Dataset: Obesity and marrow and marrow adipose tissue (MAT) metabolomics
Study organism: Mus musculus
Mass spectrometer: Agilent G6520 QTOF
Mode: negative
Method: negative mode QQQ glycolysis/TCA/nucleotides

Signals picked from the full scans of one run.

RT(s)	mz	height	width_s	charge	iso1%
1168	404.996	8.0e2	26	-	-
1169	253.017	1.2e3	9	-	-
1169	348.880	1.1e3	11	-	-
1169	665.337	9.2e2	41	-	-
1170	248.045	1.3e3	18	-	-
1170	784.155	1.2e3	13	-	-
1170	195.037	8.1e2	38	-	-
1171	472.254	1.8e3	34	-	-
1171	544.304	9.7e2	10	-	-
1171	475.285	9.1e2	16	-	-
1171	850.184	8.9e2	10	-	-
1172	270.900	1.3e3	11	-	-
1173	261.060	1.4e3	53	-	-
1173	276.056	1.2e3	8	-	-
1173	317.096	1.2e3	19	-	-
1173	506.295	8.4e2	22	-	-
1173	401.200	8.0e2	25	-	-
1174	347.091	1.9e3	34	-	-
1174	331.107	1.5e3	31	-	-
1174	447.271	1.4e3	39	-	-
1174	233.062	1.4e3	44	-	-
1174	531.308	1.3e3	61	-	-
1174	440.874	1.2e3	33	-	-
1175	133.015	2.1e3	11	-	-
1175	673.347	1.2e3	68	-	-
1175	545.298	8.7e2	20	-	-
1176	490.284	1.8e3	96	-	-
1176	293.894	1.5e3	47	-	-
1176	304.066	1.4e3	31	-	-
1176	477.272	1.3e3	42	-	-
1176	341.035	1.2e3	27	-	-
1176	209.067	1.1e3	20	-	-
1176	663.346	1.0e3	27	-	-
1176	474.255	8.8e2	8	-	-
1176	275.105	8.3e2	7	-	-
1177	449.293	1.7e3	362	-	-
1177	309.106	1.1e3	8	-	-
1177	527.283	1.0e3	50	-	-
1177	208.073	9.3e2	24	-	-
1177	137.029	8.6e2	9	-	-
1178	502.268	1.5e3	17	-	-
1178	195.035	1.0e3	19	-	-
1178	346.093	9.2e2	30	-	-
1179	346.880	2.1e3	37	-	-
1179	248.049	1.3e3	12	-	-
1179	331.103	1.3e3	10	-	-
1179	419.215	1.1e3	32	-	-
1179	235.925	9.5e2	108	-	-
1179	450.315	8.6e2	9	-	-
1179	390.131	8.5e2	29	-	-
1179	661.376	8.3e2	32	1	56
1180	499.282	1.3e3	55	-	-
1180	276.933	1.2e3	18	-	-
1180	397.868	9.1e2	103	-	-
1181	517.288	1.8e3	23	-	-
1181	446.242	1.6e3	32	-	-
1181	442.871	1.2e3	38	-	-
1181	445.253	1.1e3	7	-	-
1181	543.297	9.1e2	56	-	-
1181	287.068	8.8e2	7	-	-
1181	431.185	8.2e2	19	-	-
1182	313.910	1.8e3	40	-	-
1182	329.095	1.5e3	41	-	-
1182	389.125	1.4e3	27	-	-
1182	729.361	9.7e2	101	-	-
1182	474.847	9.0e2	16	-	-
1182	401.204	8.4e2	22	-	-
1183	304.068	1.2e3	8	-	-
1183	356.997	8.3e2	40	-	-
1184	530.321	2.1e3	119	-	-
1184	517.281	1.8e3	11	-	-
1184	464.272	1.1e3	32	-	-
1184	514.296	1.0e3	46	-	-
1184	458.226	8.8e2	40	-	-
1185	388.135	2.0e3	32	-	-
1185	663.350	1.1e3	34	-	-
1185	637.344	1.1e3	123	-	-
1185	136.891	1.0e3	30	-	-
1185	459.310	8.9e2	47	-	-
1186	370.872	2.0e3	95	-	-
1186	219.849	1.3e3	17	-	-
1187	337.902	2.2e3	96	-	-
1187	390.256	1.2e3	70	-	-
1187	518.286	9.1e2	31	-	-
1187	545.290	8.2e2	6	-	-
1187	415.180	8.2e2	12	-	-
1188	338.899	1.6e3	96	-	-
1188	605.348	1.1e3	121	-	-
1188	464.273	1.0e3	32	-	-
1188	367.068	9.2e2	28	-	-
1189	332.920	1.5e3	51	-	-
1189	491.272	1.3e3	70	-	-
1189	420.229	8.8e2	13	-	-
1189	504.298	2.0e3	79	-	-
1189	261.060	1.3e3	33	-	-
1189	471.260	1.2e3	17	-	-
1189	528.300	9.0e2	8	-	-
1189	506.296	8.3e2	19	-	-
1190	473.272	2.0e3	155	-	-
1190	532.319	1.2e3	41	-	-
1190	500.278	8.1e2	27	-	-
1191	248.046	1.1e3	24	-	-
1191	288.070	1.1e3	31	-	-
1191	544.307	1.0e3	36	-	-
1191	460.236	1.0e3	21	-	-
1191	699.359	9.6e2	110	-	-
1191	395.870	9.1e2	39	-	-
1192	477.269	1.4e3	65	-	-
1192	348.881	1.2e3	6	-	-
1192	352.862	9.6e2	37	-	-
1193	209.064	1.0e3	34	-	-
1194	289.913	2.0e3	19	-	-
1195	194.910	1.6e3	17	-	-
1195	435.286	1.0e3	29	-	-
1196	353.000	1.4e3	8	-	-
1196	456.973	9.0e2	7	-	-
1197	360.984	2.1e3	9	-	-
1197	378.995	2.1e3	9	-	-
1197	573.028	1.5e3	5	-	-
1197	257.007	1.4e3	10	-	-
1197	272.887	9.7e2	17	-	-
1198	284.270	1.2e3	131	-	-
1198	394.960	8.7e2	6	-	-
1199	177.041	1.1e3	37	-	-
1199	447.278	1.0e3	7	-	-
1199	203.058	8.8e2	7	-	-
1199	229.014	7.9e2	22	-	-
1201	303.014	1.6e3	11	-	-
1201	245.009	1.5e3	9	-	-
1201	156.947	1.0e3	96	-	-
1201	445.255	9.3e2	12	-	-
1202	434.300	1.5e3	256	-	-
1202	198.999	9.7e2	12	-	-
1203	288.068	9.0e2	9	-	-
1203	516.287	8.2e2	8	-	-
1204	250.983	1.4e3	17	-	-
1204	219.847	1.4e3	26	-	-
1204	331.102	1.1e3	13	-	-
1204	447.272	1.1e3	36	-	-
1205	435.285	1.2e3	26	1	27
1205	329.097	1.0e3	10	-	-
1205	419.220	1.0e3	19	-	-
1205	475.284	9.5e2	12	-	-
1205	348.880	8.4e2	10	-	-
1205	474.267	8.1e2	10	-	-
1206	290.907	1.5e3	9	-	-
1206	458.223	9.4e2	12	-	-
1207	418.229	1.3e3	9	-	-
1207	517.285	1.3e3	25	1	51
1207	331.107	1.1e3	9	-	-
1207	671.345	1.0e3	10	-	-
1207	329.092	8.9e2	14	-	-
1207	432.263	7.9e2	6	-	-
1208	119.014	1.4e3	9	-	-
1209	276.933	1.1e3	17	-	-
1210	117.020	1.8e3	8	-	-
1212	215.000	1.1e3	5	-	-
1215	417.100	1.8e3	15	-	-
1215	780.031	1.5e3	10	-	-
1215	679.990	1.2e3	11	1	34
1216	780.025	1.8e3	12	-	-
1216	214.998	1.3e3	8	-	-
1216	705.989	1.3e3	11	-	-
1216	484.966	1.1e3	11	-	-
1216	489.060	8.3e2	14	-	-
1216	431.118	8.1e2	13	-	-
1217	642.006	1.9e3	11	1	27
1217	698.002	1.7e3	11	-	-
1217	377.997	1.4e3	16	-	-
1217	822.026	1.1e3	14	-	-
1217	348.499	9.3e2	8	-	-
1217	842.032	8.5e2	13	-	-
1218	196.038	2.1e3	10	-	-
1218	152.049	8.7e2	13	-	-
1218	451.953	8.3e2	13	-	-
1218	90.020	7.9e2	10	-	-
1220	179.031	1.7e3	12	-	-
1220	130.997	1.3e3	21	-	-
1221	300.019	2.0e3	16	-	-
1221	502.932	8.8e2	13	-	-
1222	67.020	1.1e3	13	-	-
1223	221.844	1.0e3	48	-	-
1223	426.097	8.2e2	13	-	-
1224	117.021	1.1e3	8	-	-
1224	491.269	9.5e2	8	-	-
1226	416.271	9.5e2	50	-	-
1227	255.824	2.2e3	51	-	-
1227	257.821	2.2e3	50	-	-
1227	472.256	1.3e3	9	-	-
1227	475.285	1.0e3	20	-	-
1228	152.988	1.4e3	8	-	-
1228	346.881	1.4e3	8	-	-
1228	297.012	1.0e3	9	-	-
1228	663.343	8.0e2	13	-	-
1229	119.014	1.1e3	18	-	-
1229	304.061	8.5e2	7	-	-
1230	485.269	1.3e3	38	-	-
1230	219.847	1.3e3	51	-	-
1230	206.971	9.1e2	8	-	-
1231	199.806	1.8e3	45	-	-
